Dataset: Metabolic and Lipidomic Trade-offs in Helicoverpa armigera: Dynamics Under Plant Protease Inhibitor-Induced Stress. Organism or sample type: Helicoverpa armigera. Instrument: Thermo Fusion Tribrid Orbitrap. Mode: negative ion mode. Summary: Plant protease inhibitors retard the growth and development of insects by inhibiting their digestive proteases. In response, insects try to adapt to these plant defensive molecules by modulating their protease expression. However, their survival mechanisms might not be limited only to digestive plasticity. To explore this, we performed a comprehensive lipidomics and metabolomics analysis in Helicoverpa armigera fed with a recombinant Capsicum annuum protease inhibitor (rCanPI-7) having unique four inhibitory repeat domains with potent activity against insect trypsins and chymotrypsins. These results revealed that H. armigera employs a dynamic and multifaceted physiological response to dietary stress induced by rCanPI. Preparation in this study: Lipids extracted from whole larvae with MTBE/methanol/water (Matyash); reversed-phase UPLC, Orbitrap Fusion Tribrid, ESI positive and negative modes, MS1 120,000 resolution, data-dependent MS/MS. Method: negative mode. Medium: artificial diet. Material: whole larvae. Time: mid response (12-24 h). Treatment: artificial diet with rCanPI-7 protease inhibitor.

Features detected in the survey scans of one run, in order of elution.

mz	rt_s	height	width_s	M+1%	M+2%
610.521	733	5.3e4	11	39	-
642.526	733	3.1e4	20	50	30
630.526	733	2.2e4	18	53	-
783.565	733	1.7e4	22	47	-
708.543	733	1.6e4	16	50	-
649.555	733	1.4e4	14	-	-
847.609	733	1.1e4	18	-	-
875.613	733	9.9e3	16	-	-
678.531	735	6.1e4	18	42	-
820.551	735	5.8e4	18	-	-
802.643	735	2.5e4	13	-	-
910.626	735	1.8e4	13	54	-
859.725	735	1.4e4	16	-	-
808.549	737	5.7e4	16	52	-
888.555	737	5.1e4	34	-	-
792.578	737	5.0e4	14	45	12
627.533	737	4.7e4	22	41	-
906.548	737	2.8e4	16	45	-
851.622	737	2.5e4	13	64	-
1161.738	737	2.1e4	38	76	-
695.495	737	2.0e4	14	42	-
704.551	737	2.0e4	22	-	-
913.588	737	1.5e4	20	-	-
610.591	737	1.1e4	9	-	-
901.546	737	1.1e4	13	-	-
1034.557	739	7.4e4	25	52	-
809.596	739	1.9e4	22	-	-
882.624	739	1.9e4	18	60	-
955.572	739	1.5e4	16	-	-
692.451	739	1.4e4	13	-	-
876.535	739	1.3e4	13	-	-
1102.544	740	3.4e4	20	-	-
717.595	740	3.1e4	13	48	-
956.543	740	2.4e4	25	55	-
1008.541	740	1.8e4	27	61	-
716.561	740	1.6e4	16	-	-
1024.530	740	1.4e4	23	53	-
678.569	740	1.3e4	11	-	-
992.586	740	1.3e4	38	-	-
724.521	740	1.3e4	7	-	-
878.552	740	1.2e4	9	-	-
895.554	740	1.1e4	34	-	-
915.567	740	1.1e4	18	-	-
602.531	742	8.7e4	13	37	29
810.565	742	3.9e4	14	47	-
955.601	742	3.9e4	18	53	-
680.547	742	2.8e4	14	-	-
688.567	742	2.3e4	20	-	-
979.561	742	2.1e4	18	-	-
826.645	742	2.0e4	13	54	-
767.587	742	1.4e4	22	-	-
599.531	742	1.3e4	14	-	-
814.645	742	1.2e4	9	-	-
955.727	742	1.1e4	11	71	-
899.612	744	5.4e4	14	46	-
656.541	744	3.7e4	14	49	34
293.213	744	3.3e4	47	-	-
632.541	744	2.8e4	13	-	-
954.569	744	2.7e4	14	-	-
1000.740	744	2.4e4	14	74	-
779.585	744	2.4e4	18	-	-
710.557	744	1.7e4	13	46	-
728.523	744	1.5e4	7	-	-
596.564	744	1.4e4	20	-	-
967.600	744	1.2e4	16	-	-
834.631	744	9.8e3	7	-	-
1022.557	744	9.4e3	14	-	-
1047.550	744	9.2e3	11	-	-
864.536	746	9.5e4	16	48	-
722.558	746	8.6e4	11	39	-
608.564	746	7.5e4	14	-	-
614.529	746	5.5e4	14	48	23
932.525	746	4.2e4	18	53	-
937.590	746	3.9e4	22	55	-
734.557	746	3.5e4	14	50	-
925.598	746	3.3e4	38	75	-
563.506	746	3.3e4	18	48	-
832.650	746	2.8e4	13	63	-
620.563	746	2.6e4	11	-	-
729.593	746	2.4e4	14	-	-
1103.548	746	2.2e4	20	-	-
894.549	746	2.2e4	32	-	-
633.546	746	2.0e4	20	-	-
686.596	746	1.9e4	11	-	-
888.679	746	1.9e4	14	-	-
1023.588	746	1.9e4	14	-	-
930.507	746	1.6e4	25	-	-
692.547	746	1.6e4	13	-	-
993.580	746	1.6e4	18	-	-
1000.512	746	1.5e4	14	-	-
790.546	746	1.3e4	14	-	-
967.774	746	1.3e4	27	-	-
1170.531	746	1.2e4	38	63	-
652.589	746	1.2e4	11	-	-
810.600	746	9.7e3	18	-	-
844.653	748	8.3e4	13	51	-
613.506	748	3.3e4	11	35	-
912.640	748	1.4e4	11	-	-
609.513	748	1.2e4	18	-	-
784.587	749	3.5e4	13	44	-
